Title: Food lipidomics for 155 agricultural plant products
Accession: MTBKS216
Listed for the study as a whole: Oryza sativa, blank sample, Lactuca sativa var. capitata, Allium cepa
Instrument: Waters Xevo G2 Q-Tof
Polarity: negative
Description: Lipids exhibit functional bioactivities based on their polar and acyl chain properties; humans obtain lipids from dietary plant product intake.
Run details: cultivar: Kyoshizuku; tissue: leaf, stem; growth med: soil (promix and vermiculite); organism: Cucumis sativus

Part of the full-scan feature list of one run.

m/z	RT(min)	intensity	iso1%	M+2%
917.5584	2.71	3.8e2	-	-
670.4536	2.71	3.7e2	-	-
1128.5577	2.71	3.3e2	-	-
851.5180	2.71	2.8e2	-	-
124.0531	2.71	2.8e2	-	-
1070.8771	2.71	2.4e2	-	-
134.0374	2.71	2.4e2	-	-
671.4706	2.71	5.5e2	-	-
1052.5998	2.71	2.5e2	-	-
136.0503	2.71	2.0e2	-	-
158.9786	2.72	7.7e2	-	-
762.2601	2.72	4.3e2	-	-
989.5495	2.72	3.3e2	-	-
950.5505	2.72	3.2e2	-	-
173.1159	2.72	2.3e2	-	-
635.3904	2.72	5.2e2	-	-
144.8839	2.72	2.5e2	-	-
168.9942	2.72	2.1e2	-	-
731.4496	2.72	6.3e2	-	-
995.5632	2.72	5.3e2	-	-
949.5598	2.72	4.9e2	76	-
692.4362	2.72	2.0e2	-	-
949.5424	2.73	4.4e2	-	-
1036.5729	2.73	3.9e2	-	-
121.0413	2.74	3.3e2	-	-
828.5168	2.74	3.2e2	-	-
760.2514	2.74	3.1e2	-	-
647.4183	2.74	2.2e2	-	-
146.9671	2.74	2.0e2	-	-
1065.5301	2.74	5.2e2	105	-
988.5575	2.74	4.1e2	-	-
1127.5468	2.75	7.1e2	-	-
1111.5579	2.75	3.0e2	-	-
107.0258	2.75	2.8e2	-	-
762.2478	2.75	2.4e2	-	-
849.4955	2.75	4.5e2	-	-
695.4623	2.75	4.3e2	-	-
989.5467	2.76	4.0e2	-	-
669.4409	2.76	7.1e2	-	-
857.5269	2.77	3.0e2	-	-
